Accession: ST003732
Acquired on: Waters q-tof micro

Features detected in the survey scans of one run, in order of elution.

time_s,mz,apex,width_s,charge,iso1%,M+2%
325,632.569,2.3e3,3,-,-,-
325,588.532,1.8e3,3,-,-,-
325,636.557,5.6e3,3,1,54,24
325,641.513,3.8e3,2,1,39,-
325,657.488,3.1e3,2,1,42,-
325,792.546,2.6e3,3,-,-,-
325,795.563,2.4e3,2,-,-,-
325,787.679,1.8e3,2,-,-,-
325,889.647,1.6e3,3,-,-,-
326,794.572,7.4e3,3,1,49,-
326,844.590,4.2e3,1,-,-,-
326,806.618,2.7e3,2,-,-,-
326,802.561,2.5e3,3,1,61,-
326,667.532,2.4e3,2,-,-,-
326,816.549,1.5e3,2,-,-,-
326,149.024,3.2e3,4,-,-,-
326,888.646,2.8e3,1,1,57,-
326,874.640,2.6e3,1,-,-,-
326,870.631,2.5e3,2,1,59,-
326,619.529,1.9e3,3,-,-,-
326,627.530,1.6e3,2,-,-,-
326,806.583,1.6e3,3,-,-,-
326,645.552,1.5e3,2,-,-,-
326,904.628,1.5e3,1,-,-,-
326,766.568,3.6e3,2,1,48,-
326,338.342,1.9e3,4,-,-,-
326,793.599,1.9e3,1,-,-,-
326,662.571,4.3e3,3,1,49,-
326,664.458,4.0e3,5,-,-,-
326,627.537,3.0e3,1,1,39,-
326,613.555,2.4e3,2,1,53,-
326,845.584,1.4e3,2,-,-,-
326,776.553,6.8e3,3,1,41,-
326,364.262,2.0e3,2,-,-,-
326,514.331,1.6e3,3,-,-,-
327,764.519,4.4e3,7,-,-,-
327,843.662,2.4e3,7,-,-,-
327,837.684,3.9e3,3,1,61,-
327,761.635,2.9e3,1,-,-,-
327,632.576,1.4e3,1,-,-,-
327,758.510,7.7e3,4,1,48,18
327,765.525,2.6e3,6,-,-,-
327,582.547,2.2e3,2,-,-,-
327,745.545,1.7e3,5,-,-,-
327,819.656,1.4e3,1,-,-,-
327,724.563,4.4e3,1,-,-,-
327,84.974,1.7e3,2,-,-,-
328,720.986,6.9e3,2,-,-,-
328,734.589,2.7e3,2,-,-,-
328,85.171,1.8e3,2,-,-,-
328,90.139,1.6e3,2,-,-,-
328,89.972,1.4e3,1,-,-,-
328,90.191,2.5e3,2,-,-,-
328,90.360,2.0e3,1,-,-,-
328,631.560,1.9e3,1,-,-,-
328,721.200,1.6e3,1,-,-,-
328,90.347,1.5e3,1,-,-,-
328,90.200,1.5e3,2,-,-,-
328,89.940,1.5e3,3,-,-,-
328,1112.812,1.4e3,2,-,-,-
328,84.996,2.2e3,2,-,-,-
328,90.208,2.2e3,1,-,-,-
328,84.959,1.9e3,3,-,-,-
328,85.006,1.8e3,2,-,-,-
328,89.954,1.8e3,1,-,-,-
328,90.164,1.8e3,2,-,-,-
328,84.983,1.7e3,2,-,-,-
328,739.530,1.5e3,3,2,132,-
328,84.784,1.4e3,2,-,-,-
328,89.962,1.4e3,1,-,-,-
329,90.171,2.1e3,2,-,-,-
329,89.986,1.5e3,3,-,-,-
329,750.582,3.6e3,3,-,-,-
329,90.150,1.9e3,2,-,-,-
329,90.233,1.4e3,1,-,-,-
329,801.616,1.4e3,3,-,-,-
329,89.993,1.4e3,1,-,-,-
329,89.932,1.4e3,2,-,-,-
329,95.484,1.4e3,2,-,-,-
329,95.462,1.4e3,2,-,-,-
329,752.537,1.9e3,3,2,77,-
329,784.523,6.1e3,3,-,-,-
329,716.559,5.7e3,5,1,41,18
330,419.352,1.0e4,2,1,36,-
330,868.670,5.5e3,10,-,-,-
330,598.540,2.4e3,2,1,35,-
330,531.476,1.8e3,2,1,36,-
330,847.642,2.1e3,2,-,-,-
330,764.612,2.0e3,2,-,-,-
330,761.605,3.3e3,2,-,-,-
330,563.504,2.2e3,2,-,-,-
330,805.599,1.1e4,2,1,59,-
330,778.617,6.6e3,7,1,33,-
330,664.459,4.3e3,19,1,20,-
330,756.637,2.7e3,1,-,-,-
330,755.568,2.1e3,1,-,-,-
330,738.624,1.6e3,2,-,-,-
330,795.566,1.5e3,3,-,-,-
331,791.561,5.1e3,10,-,-,-
331,826.579,3.2e3,2,-,-,-
331,878.658,1.9e3,2,1,63,-
331,808.610,1.8e3,4,-,-,-
331,831.639,1.5e3,1,-,-,-
331,626.584,1.5e3,5,-,-,-
331,858.526,1.5e3,2,-,-,-
331,750.566,1.4e3,1,-,-,-
331,850.662,7.5e3,2,-,-,-
331,808.652,3.6e3,3,-,-,-
331,758.594,2.3e3,2,-,-,-
331,833.646,1.8e3,5,-,-,-
331,851.692,1.7e3,2,-,-,-
331,339.289,1.6e3,4,-,-,-
331,204.087,1.4e3,3,-,-,-
331,809.651,4.6e3,3,-,-,-
331,686.571,4.5e3,3,1,62,-
331,836.610,3.0e3,2,-,-,-
331,691.532,2.9e3,1,-,-,-
331,624.556,2.2e3,3,-,-,-
331,603.498,2.1e3,3,-,-,-
331,631.563,1.7e3,4,-,-,-
331,807.628,6.2e3,2,-,-,-
331,820.611,5.2e3,3,-,-,-
331,846.631,4.0e3,4,-,-,-
331,387.288,2.5e3,3,1,23,-
331,792.560,1.8e3,3,-,-,-
331,707.498,1.7e3,2,-,-,-
331,870.639,1.7e3,2,1,82,38
331,732.557,1.6e3,7,-,-,-
332,708.508,2.2e3,4,-,-,-
332,844.616,3.4e3,2,1,51,-
332,734.559,2.2e3,3,-,-,-
332,551.886,1.7e3,2,-,-,-
332,784.667,1.4e3,2,-,-,-
332,710.521,1.4e3,5,1,42,-
333,662.571,7.6e3,3,1,44,13
333,831.690,7.3e3,3,1,46,16
333,667.526,4.2e3,4,-,-,-
333,811.601,3.7e3,4,-,-,-
333,815.630,2.8e3,2,-,-,-
333,818.553,2.0e3,2,-,-,-
333,392.294,1.7e3,3,-,-,-
333,389.306,1.6e3,2,-,-,-
333,835.665,5.6e3,6,1,55,-
333,688.589,4.0e3,3,-,-,-
333,639.572,2.5e3,2,-,-,-
333,854.677,2.4e3,2,-,-,-
333,588.558,1.7e3,2,-,-,-
333,274.092,1.5e3,4,-,-,-
333,853.668,2.5e3,4,-,-,-
333,645.549,2.3e3,2,1,52,-
333,877.684,1.6e3,2,-,-,-
333,904.613,1.4e3,2,1,64,-
333,826.626,4.9e3,4,-,-,-
333,888.643,4.4e3,5,-,-,-
333,551.375,2.5e3,4,1,24,-
333,834.672,1.5e3,3,-,-,-
333,818.587,1.5e3,2,-,-,-
333,735.565,1.4e3,1,-,-,-
334,837.628,6.8e3,2,1,51,27
334,807.616,3.1e3,2,1,43,-
334,683.503,3.0e3,5,1,46,27
334,693.539,2.3e3,3,-,-,-
334,784.632,1.9e3,2,-,-,-
334,869.667,1.6e3,2,-,-,-
334,914.660,1.4e3,5,-,-,-
334,889.646,4.8e3,4,1,43,-
334,587.549,3.6e3,2,-,-,-
334,815.676,2.9e3,3,-,-,-
334,852.643,2.6e3,2,-,-,-
334,786.659,2.3e3,2,-,-,-
334,792.556,1.6e3,1,-,-,-
334,784.650,1.5e3,1,-,-,-
334,878.604,5.0e3,3,1,55,20
334,623.622,2.7e3,3,1,46,-
334,841.576,2.3e3,3,-,-,-
334,836.550,2.2e3,5,1,39,-
334,610.623,1.9e3,1,-,-,-
334,631.570,1.7e3,3,-,-,-
334,764.533,1.4e3,2,-,-,-
334,768.579,1.1e4,3,-,-,-
334,814.562,2.6e3,3,1,37,-
334,812.546,1.8e3,3,-,-,-
334,636.561,1.6e3,3,-,-,-
334,768.549,4.8e3,2,-,-,-
334,838.557,2.6e3,4,-,-,-
334,930.624,2.5e3,3,1,74,-
334,892.602,2.5e3,3,1,66,-
334,898.699,2.0e3,2,-,-,-
334,836.605,1.8e3,3,-,-,-
334,551.880,1.8e3,5,-,-,-
334,758.572,1.5e3,3,-,-,-
335,568.568,1.0e4,3,1,49,-
335,794.599,1.0e4,4,1,56,-
335,851.661,8.1e3,1,-,-,-
335,784.579,4.2e3,4,-,-,-
335,864.639,3.5e3,3,1,26,-
335,838.618,3.4e3,1,-,-,-
335,709.517,2.8e3,7,-,-,-
335,938.662,2.3e3,2,1,53,-
335,795.564,1.4e3,2,-,-,-
335,916.680,1.0e4,2,1,53,-
335,813.557,1.5e3,5,-,-,-
335,754.576,1.1e4,2,1,53,-
335,606.524,2.8e3,2,-,-,-
335,815.700,1.7e3,2,-,-,-
335,590.550,6.2e3,2,1,42,10
335,313.274,2.2e3,8,-,-,-
335,820.597,2.1e3,2,-,-,-
335,832.683,1.8e3,1,-,-,-
335,657.486,1.7e3,2,1,54,29
335,816.563,1.4e3,4,-,-,-
335,812.534,1.4e3,6,-,-,-
335,854.666,6.1e3,5,1,63,18
335,666.579,1.5e3,4,-,-,-
335,820.632,1.4e3,2,-,-,-
336,799.597,5.2e3,6,-,-,-
336,657.492,2.1e3,1,-,-,-
336,942.698,2.1e3,3,1,60,50
336,641.509,1.7e3,3,-,-,-
336,876.652,1.4e3,2,-,-,-
336,848.672,1.4e3,3,-,-,-
336,872.653,6.0e3,2,1,52,-
336,842.590,1.4e3,1,-,-,-
336,847.655,3.9e3,3,-,-,-
336,758.225,2.7e3,2,1,73,75
336,810.611,1.5e3,2,-,-,-
337,832.696,1.8e3,2,1,83,-
337,844.602,1.4e3,4,-,-,-
337,892.679,7.7e3,9,1,68,-
337,795.632,4.2e3,3,-,-,-
337,814.611,2.9e3,3,-,-,-
337,827.692,1.6e3,3,-,-,-
337,838.670,1.6e3,3,-,-,-
337,651.531,3.0e3,2,-,-,-
337,836.667,2.7e3,2,-,-,-
337,846.636,9.3e3,3,1,65,23
337,864.610,4.9e3,6,1,48,-
337,629.551,4.0e3,3,1,47,-
337,768.590,4.0e3,1,-,-,-
337,667.513,3.5e3,2,1,40,-
337,804.578,3.5e3,1,-,-,-
337,815.691,2.3e3,2,-,-,-
337,914.635,1.8e3,2,1,57,-
337,812.596,9.3e3,6,1,49,-
337,863.614,1.8e3,2,-,-,-
337,628.376,1.7e3,3,-,-,-
338,836.648,2.2e3,2,-,-,-
338,805.593,2.0e3,3,-,-,-
338,890.663,3.1e3,1,1,49,-
338,551.379,2.7e3,7,2,54,-
338,184.074,3.4e3,4,-,-,-
338,603.537,2.1e3,2,-,-,-
338,1144.409,1.9e3,2,-,-,-
338,854.669,3.6e3,2,-,-,-
338,1145.422,2.6e3,1,-,-,-
338,807.672,2.2e3,2,1,35,-
338,855.576,1.9e3,2,1,51,-
339,806.673,4.5e3,3,1,62,17
339,748.903,4.3e3,2,-,-,-
339,803.670,2.3e3,1,-,-,-
339,836.621,1.9e3,3,-,-,-
339,839.702,1.4e3,2,-,-,-
339,778.659,1.4e3,2,-,-,-
339,773.595,3.9e3,2,-,-,-
339,1157.923,2.2e3,2,2,75,-
339,847.647,2.0e3,2,-,-,-
339,854.569,1.8e3,3,-,-,-
339,1144.906,2.1e3,2,1,42,-
339,866.664,9.6e3,5,1,54,21
339,777.648,7.5e3,3,-,-,-
340,773.608,3.7e3,2,-,-,-
340,562.561,1.5e3,3,-,-,-
340,888.645,1.9e3,3,-,-,-
340,773.658,1.7e3,1,-,-,-
340,828.577,1.5e3,1,-,-,-
340,818.598,1.5e3,2,-,-,-
340,788.614,7.2e3,4,-,-,-
340,787.672,3.8e3,3,-,-,-
340,832.691,2.1e3,1,-,-,-
340,722.518,1.4e3,1,-,-,-
341,509.494,1.6e3,1,1,33,-
341,758.595,1.6e3,2,-,-,-
341,549.492,1.5e3,2,1,38,-
341,709.518,6.8e3,3,1,44,13
341,708.512,3.0e3,7,-,-,-
341,802.573,5.9e3,3,1,43,-
341,688.590,5.1e3,3,1,50,-
341,862.660,3.2e3,2,1,50,-
341,746.566,2.9e3,2,-,-,-
341,666.640,1.7e3,1,-,-,-
341,824.551,1.4e3,2,-,-,-
341,693.545,6.6e3,3,1,46,12
341,787.605,5.9e3,1,-,-,-
341,862.669,3.2e3,2,1,50,-
341,810.599,2.3e3,2,-,-,-
341,842.571,2.1e3,2,1,42,-
341,794.599,2.0e3,3,1,36,-
341,819.647,1.7e3,2,-,-,-
341,839.623,1.4e3,2,-,-,-
341,646.613,1.4e3,4,1,54,-
341,828.681,7.5e3,4,1,48,15
341,825.645,7.5e3,4,-,-,-
341,851.679,3.8e3,4,-,-,-
341,690.600,3.1e3,3,1,46,-
341,808.589,2.0e3,4,-,-,-
341,535.512,1.9e3,2,1,42,-
341,778.650,1.9e3,3,1,41,-
341,657.577,1.8e3,3,1,58,-
342,820.588,8.2e3,3,1,53,-
342,768.590,6.9e3,3,1,56,-
342,819.661,2.1e3,2,-,-,-
342,736.548,1.7e3,7,-,-,-
342,778.571,1.4e3,5,-,-,-
342,822.638,8.3e3,5,-,-,-
342,874.642,4.1e3,3,1,57,31
342,832.671,3.2e3,2,-,-,-
342,725.401,2.3e3,2,1,27,-
343,645.538,5.6e3,5,1,27,-
343,874.632,3.6e3,3,1,66,36
343,848.652,3.1e3,3,-,-,-
343,734.571,6.9e3,4,1,57,-
343,854.664,4.0e3,3,1,63,-
343,812.541,1.8e3,11,-,-,-
343,727.545,1.5e3,3,-,-,-
343,774.534,1.4e3,3,1,57,50
343,752.559,7.1e3,4,1,55,-
343,812.617,2.4e3,2,-,-,-
343,836.671,1.4e3,4,-,-,-
343,802.660,1.0e4,4,1,31,9
343,783.592,2.8e3,5,-,-,-
343,392.293,1.8e3,2,-,-,-
343,771.599,1.6e3,1,-,-,-
344,605.545,2.6e3,4,-,-,-
344,876.670,1.8e3,1,-,-,-
344,589.556,1.8e3,5,-,-,-
344,726.542,3.4e3,2,-,-,-
344,944.713,1.6e3,4,1,74,-
344,763.605,1.6e3,2,-,-,-
344,635.490,8.9e3,4,1,23,-
344,621.546,6.9e3,4,-,-,-
344,836.544,1.6e3,9,-,-,-
344,663.455,9.8e3,18,-,-,-
344,918.696,9.4e3,4,1,63,-
344,721.507,2.4e3,5,-,-,-
344,1160.005,3.7e3,2,1,78,-
344,791.564,3.5e3,9,-,-,-
344,914.657,2.6e3,3,1,59,-
345,1186.025,1.0e4,2,1,74,37
345,341.304,5.8e3,5,-,-,-
345,666.601,4.7e3,3,1,35,-
345,661.508,4.3e3,5,-,-,-
345,569.514,3.9e3,3,1,45,-
345,622.551,3.6e3,3,1,19,-
345,803.693,3.4e3,2,-,-,-
345,758.601,3.6e3,10,-,-,-
345,685.507,1.9e3,2,-,-,-
345,808.631,1.8e3,5,-,-,-
345,840.570,1.6e3,6,-,-,-
345,665.466,1.4e3,4,-,-,-
345,311.259,4.0e3,3,1,21,-
345,579.529,5.9e3,3,-,-,-
345,788.659,3.0e3,2,-,-,-
345,570.446,1.7e3,3,-,-,-
345,668.605,1.6e3,3,1,26,-
345,789.629,1.5e3,1,-,-,-
346,656.597,2.7e3,2,-,-,-
346,846.649,1.5e3,2,-,-,-
346,850.661,6.5e3,5,-,-,-
346,849.647,3.3e3,3,-,-,-
346,756.592,1.1e4,8,1,48,-
346,972.739,7.3e3,2,1,68,23
346,799.669,7.0e3,3,-,-,-
346,634.613,3.3e3,2,1,33,-
346,853.688,2.4e3,3,-,-,-
346,784.616,2.2e3,5,-,-,-
346,821.651,1.7e3,3,-,-,-
346,874.700,4.8e3,2,1,53,37
346,994.717,2.9e3,2,1,57,25
346,808.604,2.6e3,2,-,-,-
346,784.610,2.3e3,2,-,-,-
346,669.547,2.2e3,2,1,59,-
346,900.713,2.1e3,3,1,47,-
346,789.653,1.8e3,2,-,-,-
346,778.574,1.6e3,3,1,47,-
346,824.640,8.6e3,2,-,-,-
346,854.607,7.3e3,2,1,58,-
346,848.649,6.8e3,2,-,-,-
346,906.622,6.4e3,2,1,47,17
346,754.572,2.7e3,4,-,-,-
347,881.620,2.7e3,2,1,40,-
347,932.634,2.6e3,2,1,64,-
347,788.617,2.3e3,1,1,48,-
347,846.630,2.2e3,1,-,-,-
347,365.303,1.4e3,4,1,34,-
347,825.653,4.2e3,2,-,-,-
347,854.643,3.4e3,4,-,-,-
347,891.661,1.7e3,2,-,-,-
347,762.636,7.2e3,4,1,39,-
347,904.662,7.7e3,4,1,34,-
347,734.586,3.0e3,3,-,-,-
